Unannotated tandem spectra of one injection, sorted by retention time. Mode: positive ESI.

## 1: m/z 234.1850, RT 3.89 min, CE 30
{"peaks": {"166.8204": 0.09,"178.2082": 0.11,"199.9126": 0.10,"216.1376": 0.09,"217.1061": 0.12,"234.1848": 1.00}}

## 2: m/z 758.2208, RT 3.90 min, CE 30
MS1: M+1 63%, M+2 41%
{"peaks": {"56.0650": 0.29,"85.1205": 0.28,"107.8671": 0.27,"128.9938": 0.31,"133.0011": 0.29,"184.1131": 0.33,"214.9615": 1.00,"256.0407": 0.28,"291.1021": 0.37,"446.3260": 0.37,"479.3153": 0.29,"644.9464": 0.34}}

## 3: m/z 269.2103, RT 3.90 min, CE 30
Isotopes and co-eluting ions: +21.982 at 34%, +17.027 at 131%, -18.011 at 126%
{"peaks": {"61.9994": 1.00,"104.1217": 0.78,"109.8664": 0.77,"157.9543": 0.89,"159.9893": 0.74,"194.0264": 0.73,"221.2402": 0.74,"246.8425": 0.77,"248.2661": 0.89,"251.1262": 0.80,"261.1119": 0.79,"266.7889": 0.77}}

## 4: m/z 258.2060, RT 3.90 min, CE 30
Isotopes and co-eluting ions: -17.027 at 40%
{"peaks": {"50.5306": 0.33,"50.6262": 0.34,"60.9242": 0.41,"64.1833": 0.32,"154.5583": 0.35,"214.3122": 0.61,"214.3251": 1.00}}

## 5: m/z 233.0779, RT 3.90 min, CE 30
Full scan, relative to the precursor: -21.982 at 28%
{"peaks": {"52.0384": 0.76,"67.0520": 0.80,"107.8684": 0.82,"111.9961": 0.75,"114.1035": 0.80,"142.8891": 0.90,"143.1089": 0.92,"153.0661": 1.00}}

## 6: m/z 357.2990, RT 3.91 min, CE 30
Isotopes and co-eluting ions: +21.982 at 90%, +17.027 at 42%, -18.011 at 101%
{"peaks": {"62.0152": 0.86,"69.9870": 0.58,"80.8771": 0.62,"115.8680": 0.67,"287.8561": 0.69,"302.7872": 1.00,"320.8965": 0.77}}

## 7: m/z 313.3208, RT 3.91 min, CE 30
{"peaks": {"124.9752": 0.37,"142.1588": 0.43,"172.1696": 0.52,"208.2325": 0.33,"255.3208": 0.29,"295.1582": 0.31,"302.7860": 1.00,"313.3200": 0.70}}

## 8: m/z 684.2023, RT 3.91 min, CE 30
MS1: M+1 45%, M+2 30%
{"peaks": {"72.9174": 0.16,"200.7989": 0.18,"219.0104": 0.18,"220.1838": 0.18,"293.8940": 0.18,"302.7929": 1.00,"353.8980": 0.18,"460.9090": 0.20,"480.5786": 0.19}}

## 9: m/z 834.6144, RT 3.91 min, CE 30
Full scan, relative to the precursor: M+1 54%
{"peaks": {"69.9230": 0.25,"89.0600": 0.42,"91.8968": 0.24,"124.9576": 0.27,"214.8018": 1.00,"221.0076": 0.23,"344.8608": 0.24,"411.7045": 0.28,"479.3535": 0.23,"479.3954": 0.29}}

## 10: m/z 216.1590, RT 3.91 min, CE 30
{"peaks": {"116.0706": 0.39,"120.8826": 0.41,"158.9841": 0.43,"181.1217": 0.52,"193.0219": 1.00,"199.0957": 0.84}}

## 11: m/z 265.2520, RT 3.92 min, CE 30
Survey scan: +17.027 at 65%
{"peaks": {"78.9782": 0.95,"103.0705": 0.79,"110.8731": 0.92,"117.8381": 0.76,"197.1574": 0.80,"217.0366": 1.00}}

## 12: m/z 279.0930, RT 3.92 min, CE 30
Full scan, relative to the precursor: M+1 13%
{"peaks": {"58.0210": 0.06,"62.0441": 0.06,"83.0859": 0.06,"123.1550": 0.06,"144.1377": 0.06,"149.0227": 0.08,"182.0120": 0.06,"237.9435": 0.06,"249.8271": 0.06,"279.0928": 1.00}}

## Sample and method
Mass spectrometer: Thermo Q Exactive HF-X Orbitrap
Method: data-dependent MS2, positive mode
Run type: pooled QC
This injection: chromatography: Reversed phase; Thermo Accucore C30 (150 x 2.1mm,2.6um); material: Hep3B Cells
Study: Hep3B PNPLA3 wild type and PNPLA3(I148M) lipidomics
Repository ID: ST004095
